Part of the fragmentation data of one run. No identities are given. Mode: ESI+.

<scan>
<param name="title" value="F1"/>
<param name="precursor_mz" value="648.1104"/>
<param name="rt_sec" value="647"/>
<mass_to_charge>337.1080 338.1071 438.2906 467.3103 505.3370 563.3784 648.1096</mass_to_charge>
<relInt>66 10 7 7 5 4 100</relInt>
</scan>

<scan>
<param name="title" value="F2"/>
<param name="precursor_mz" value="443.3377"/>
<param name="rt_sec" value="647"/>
<mass_to_charge>179.0723 315.0992 441.3201 443.3368</mass_to_charge>
<relInt>6 6 5 100</relInt>
</scan>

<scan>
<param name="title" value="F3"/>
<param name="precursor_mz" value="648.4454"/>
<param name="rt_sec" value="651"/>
<mass_to_charge>175.1332 203.0971 337.1076 338.1118 351.2330 371.2390 380.2439 389.2471 409.2699 438.2972 447.2902 467.3124 467.8152 505.3378 554.3763 563.3804 621.4189 648.4445</mass_to_charge>
<relInt>2 2 20 4 2 2 2 3 2 2 3 3 2 2 2 2 3 100</relInt>
</scan>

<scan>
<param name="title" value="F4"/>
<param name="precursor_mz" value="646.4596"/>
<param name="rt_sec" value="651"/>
<mass_to_charge>117.0916 174.0700 232.1148 261.1410 313.2004 337.1084 342.2196 380.2518 389.2515 409.2672 438.2891 447.2977 467.8123 496.3333 505.3370 525.3550 563.3766 621.4234</mass_to_charge>
<relInt>33 45 81 42 47 100 31 33 55 62 78 50 32 40 42 48 46 62</relInt>
</scan>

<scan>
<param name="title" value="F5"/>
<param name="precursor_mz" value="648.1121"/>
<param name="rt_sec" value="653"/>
<mass_to_charge>261.1377 337.1074 389.2538 409.2672 438.2882 447.2955 448.2940 467.3083 467.8155 496.3292 496.8410 505.3404 525.3584 525.8610 554.8707 563.3816 621.4260 648.1111</mass_to_charge>
<relInt>1 9 3 2 3 4 1 1 1 2 2 3 2 1 1 4 3 100</relInt>
</scan>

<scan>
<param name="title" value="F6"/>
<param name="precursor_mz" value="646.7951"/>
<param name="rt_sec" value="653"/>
<mass_to_charge>117.0903 157.1073 174.0708 203.0937 261.1373 337.1085 371.2415 389.2553 409.2665 438.2880 447.2922 467.3089 496.3311 496.8374 505.3372 525.3535 563.3806 621.4226</mass_to_charge>
<relInt>30 21 31 21 22 100 19 28 35 54 36 37 26 18 39 24 48 43</relInt>
</scan>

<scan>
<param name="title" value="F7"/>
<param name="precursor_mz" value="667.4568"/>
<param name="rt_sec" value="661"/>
<mass_to_charge>117.0939 379.2393 380.2437 389.2490 438.2980 467.3093 667.4609</mass_to_charge>
<relInt>5 6 5 6 5 8 100</relInt>
</scan>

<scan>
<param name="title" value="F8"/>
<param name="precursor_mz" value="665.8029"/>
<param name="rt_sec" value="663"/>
<mass_to_charge>117.0892 157.1046 203.0933 313.2027 351.2267 371.2475 389.2578 408.2613 409.7729 438.2877 447.2963 467.3081 505.3413 525.3585 558.0132 621.4194 663.4621</mass_to_charge>
<relInt>48 59 79 48 46 45 77 47 54 61 100 41 60 42 39 73 93</relInt>
</scan>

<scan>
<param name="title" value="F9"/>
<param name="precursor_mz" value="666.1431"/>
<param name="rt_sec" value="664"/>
<mass_to_charge>99.0834 117.0904 157.1166 203.0979 342.2225 389.2569 409.2702 438.2908 447.2963 466.3026 467.3142 496.8344 503.3192 505.3454 506.3409 563.3813 621.4205 663.4677</mass_to_charge>
<relInt>41 78 40 37 34 49 100 89 98 35 54 32 44 55 54 57 36 90</relInt>
</scan>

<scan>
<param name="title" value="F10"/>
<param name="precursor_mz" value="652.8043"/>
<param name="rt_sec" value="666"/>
<mass_to_charge>108.0853 115.0764 137.1082 157.1263 166.1291 186.1263 233.1783 337.0506 337.1067 338.1068 339.1127 389.2507 447.2985 505.3411 563.3862 621.4286 649.1222 649.4605</mass_to_charge>
<relInt>10 5 7 6 4 5 7 4 100 20 6 7 4 5 5 5 4 5</relInt>
</scan>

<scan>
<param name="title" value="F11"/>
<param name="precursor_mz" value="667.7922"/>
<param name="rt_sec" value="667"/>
<mass_to_charge>117.0908 331.2125 351.2217 380.2452 389.2504 409.2668 409.7714 438.2863 447.2960 448.2997 467.3134 496.3321 496.8332 505.3322 525.3528 563.3796 621.4240 667.7917</mass_to_charge>
<relInt>2 2 2 2 2 4 2 3 4 2 3 2 2 2 2 4 4 100</relInt>
</scan>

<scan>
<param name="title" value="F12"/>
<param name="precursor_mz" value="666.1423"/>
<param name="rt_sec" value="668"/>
<mass_to_charge>117.0913 157.1053 157.1243 232.1146 342.2205 389.2537 409.2714 438.2907 447.2972 467.3131 467.8103 496.3336 496.8309 505.3351 563.3815 621.4229 622.4209 663.4709</mass_to_charge>
<relInt>46 39 33 28 30 57 66 75 100 71 32 72 38 42 60 58 35 31</relInt>
</scan>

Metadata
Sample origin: Homo sapiens
Instrument: maXis
Study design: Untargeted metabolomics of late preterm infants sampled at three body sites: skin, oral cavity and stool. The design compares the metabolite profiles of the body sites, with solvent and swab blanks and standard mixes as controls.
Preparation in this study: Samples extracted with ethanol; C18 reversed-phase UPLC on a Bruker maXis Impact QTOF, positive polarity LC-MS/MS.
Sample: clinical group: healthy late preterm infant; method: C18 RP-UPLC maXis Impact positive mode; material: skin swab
